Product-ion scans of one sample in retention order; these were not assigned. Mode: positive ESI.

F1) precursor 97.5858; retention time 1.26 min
strong (>30%): 97.5847
medium (5-30%): 80.0468 81.0496

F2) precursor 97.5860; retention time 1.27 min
strong (>30%): 79.0502 82.0645

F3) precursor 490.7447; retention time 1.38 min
strong (>30%): 360.6875 361.1886
medium (5-30%): 110.0708 116.0702 129.1020 361.6904
weak (<5%): 244.1277 261.1234

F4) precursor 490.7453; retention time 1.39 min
strong (>30%): 360.6877 361.1892
medium (5-30%): 110.0715 116.0707 129.1021 244.1302 361.6905
weak (<5%): 84.0808

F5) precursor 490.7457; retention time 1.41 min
strong (>30%): 360.6877 361.1892
medium (5-30%): 110.0711 116.0706 129.1020 361.6913
weak (<5%): 244.1292

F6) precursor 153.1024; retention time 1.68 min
strong (>30%): 153.1045
medium (5-30%): 107.0587 123.0904 135.0936
weak (<5%): 80.0482 84.0775 98.0931 109.0696 110.0671 112.0264 113.9612 121.0783 134.0621 134.0788 136.0900

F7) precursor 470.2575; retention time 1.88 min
strong (>30%): 181.1351 244.1309
medium (5-30%): 147.0775 151.0863 181.0967 199.0897 209.1294 227.0878 229.1001 245.1337 452.2538
weak (<5%): 153.1411 182.1378

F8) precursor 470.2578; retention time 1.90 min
strong (>30%): 181.1344 244.1299
medium (5-30%): 147.0760 153.1387 181.0984 199.0914 209.1294 227.0858 229.1012 245.1331 452.2465
weak (<5%): 151.0873

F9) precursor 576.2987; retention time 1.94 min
strong (>30%): 314.1708 419.7197 576.2979
medium (5-30%): 101.0703 110.0706 120.0794 155.0919 213.1231 217.1215 226.1192 235.1184 245.1289 249.0990 266.1243 315.1738 331.1604 350.2025 363.1802 405.7214 420.2181 428.2136 429.2180 468.2447 468.7463 470.2409 500.2410 573.3114
weak (<5%): 207.1226 216.0983 217.0821 218.1220 259.1329 267.1258 524.3010 574.3161

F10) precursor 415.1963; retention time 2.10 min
strong (>30%): 136.0756
medium (5-30%): 76.0375 86.0961 91.0532 110.0717 119.0508 137.0780 185.0955 209.1031 227.1146 239.1052 244.1388 355.1749 379.2100 407.2054
weak (<5%): 84.0813 205.1185 213.1266 273.1484 282.1517

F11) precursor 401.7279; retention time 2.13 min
strong (>30%): 84.0809 147.0769 244.1299
medium (5-30%): 129.1023 130.0504 136.0758 155.1183 181.1343 183.1497 200.1405 227.1039 233.1290 245.1332 261.1235 281.1986 299.2084 396.2630
weak (<5%): 84.0443 101.1070 115.0866 300.2129

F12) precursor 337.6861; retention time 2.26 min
strong (>30%): 84.0774 116.0665 136.0711 299.1996
medium (5-30%): 86.0932 110.0671 119.0457 120.0761 129.0975 155.1105 181.1277 182.1213 183.1437 233.1195 261.1154
weak (<5%): 117.0698 281.1862 300.1985

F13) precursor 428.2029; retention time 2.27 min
strong (>30%): 86.0933 110.0676 217.1109 269.0988 380.1598 380.6603
medium (5-30%): 84.0413 84.0776 101.0669 102.0518 104.0493 129.0979 148.0816 155.0881 166.0553 183.1423 196.0825 199.1018 203.0943 207.1166 211.1371 213.1179 235.1112 241.1041 249.0910 252.0731 266.1156 296.1511 302.1365 314.1608 314.8209 363.1678 366.1613 381.1610 397.1501 422.1980

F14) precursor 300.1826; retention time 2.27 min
strong (>30%): 86.0934
medium (5-30%): 84.0417 84.0777 98.0924 110.0673 116.0664 120.0778 127.1177 129.0981 130.0465 131.1142 136.0723 141.0959 147.1081 183.1068 187.1033 197.1216 226.1488 244.1223 260.1898
weak (<5%): 155.1129 181.0872 244.1611 300.1855

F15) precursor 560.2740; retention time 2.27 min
strong (>30%): 217.1113
medium (5-30%): 86.0928 129.0981 203.0962 218.1127 231.0900 244.1210 330.1896 344.1719 560.2717
weak (<5%): 110.0669 140.0662 157.1286

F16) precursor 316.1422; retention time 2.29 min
strong (>30%): 229.1378 272.1149
medium (5-30%): 84.0382 84.0741 86.0898 102.0471 104.0451 112.0785 115.0768 120.0719 129.0933 130.0400 141.0920 147.0660 157.0968 183.1111 188.0801 195.0629 197.1137 200.1356 201.1094 213.0710 227.0935 240.1176 255.0914 273.1185
weak (<5%): 112.1039 140.0729

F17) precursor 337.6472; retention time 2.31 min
strong (>30%): 143.1045 244.1063
medium (5-30%): 84.0361 130.0376 136.0626 147.0620 171.0966 227.0825 233.1068 245.1093 261.0980
weak (<5%): 144.1071 268.1417

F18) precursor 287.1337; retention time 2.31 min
strong (>30%): 116.0595 142.0840 214.1095
medium (5-30%): 112.0761 120.0695 127.0759 155.0678 157.0931 169.0930 186.1173
weak (<5%): 113.0587 197.0853 215.1122 217.1153

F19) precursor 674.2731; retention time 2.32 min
strong (>30%): 244.1014 504.1875
medium (5-30%): 130.0351 136.0603 143.1012 147.0595 227.0772 233.1019 245.1045 261.0933 505.1900 674.2735
weak (<5%): 268.1346 431.1786

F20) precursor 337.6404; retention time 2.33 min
strong (>30%): 143.1015 244.1008
medium (5-30%): 84.0343 86.0863 120.0672 129.0876 130.0347 136.0608 144.1062 147.0591 171.0934 227.0772 233.1008 245.1054 261.0928
weak (<5%): 110.0576 169.1160 268.1331

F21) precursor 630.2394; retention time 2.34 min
strong (>30%): 244.0965 630.2397
medium (5-30%): 120.0645 129.0849 130.0318 147.0565 227.0729 240.1035 245.0979 369.1430 391.1470 627.2864
weak (<5%): 84.0692 86.0841 110.0565 183.1254 217.0905 222.0973 309.1508 341.1382 387.1505 411.2030 628.2396 628.2786

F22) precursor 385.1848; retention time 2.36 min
strong (>30%): 215.1058 272.1183
medium (5-30%): 86.0830 127.0670 155.0576 216.1087 385.1842
weak (<5%): 169.1080 268.1248

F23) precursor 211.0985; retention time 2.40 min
strong (>30%): 211.0987
medium (5-30%): 86.0774 154.0398 183.1091
weak (<5%): 98.0390 114.0673 125.0433 127.0599 138.0986 153.0319 155.0445 155.1219 166.0889 184.1120 194.0740 195.0510

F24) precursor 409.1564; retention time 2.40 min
strong (>30%): 139.0929 167.0825 195.0704 215.0928 298.1118
medium (5-30%): 83.0424 86.0772 112.0882 140.0962 153.0687 168.0841 169.0966 196.0743 197.0859 199.1369 216.0959 244.0760
weak (<5%): 110.0473 116.0446 129.0739 181.0586 294.1181

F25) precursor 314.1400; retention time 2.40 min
strong (>30%): 112.0879 155.0843 201.0802
medium (5-30%): 86.0775 98.0759 110.0482 120.0539 141.1053 157.1007 169.0980 185.0893 197.0859 202.0836 314.1397
weak (<5%): 166.0648 198.0909

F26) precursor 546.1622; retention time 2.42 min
strong (>30%): 136.0432 286.1086
medium (5-30%): 86.0754 116.0437 183.1057 189.0775 211.0943 215.0885 233.0731 235.0876 261.0614 263.0773 287.1109 376.0977
weak (<5%): 262.0641 268.1019 377.1039

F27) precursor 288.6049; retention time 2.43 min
strong (>30%): 110.0427 116.0407 223.0982 251.0857
medium (5-30%): 86.0740 111.0444 178.0882 252.0887
weak (<5%): 95.0354 138.0300 224.1013

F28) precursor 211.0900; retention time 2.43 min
strong (>30%): 211.0902
medium (5-30%): 86.0739 98.0347 154.0341 183.1019
weak (<5%): 114.0618 127.0517 138.0933 153.0265 155.0408 155.1138 166.0808 184.1045 195.0425

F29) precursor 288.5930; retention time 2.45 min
strong (>30%): 110.0382 116.0358 223.0888 251.0753
medium (5-30%): 86.0705 178.0809 224.0908 252.0777
weak (<5%): 111.0403 117.0383 138.0247

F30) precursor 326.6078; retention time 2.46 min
strong (>30%): 86.0707 185.1094 244.0569
medium (5-30%): 84.0188 130.0112 147.0320 169.0839 197.0695 211.0818 213.0962 227.0354 245.0598 310.1209
weak (<5%): 183.0950 191.0904

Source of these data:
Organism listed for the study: Escherichia coli
Mass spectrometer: maXis 4G
Extract: solid-phase extraction, methanol eluate
Medium: tryptic soy broth
Material: culture supernatant
Project: AMG Bloom Attack
Keywords: bacteria, cultures, bloom
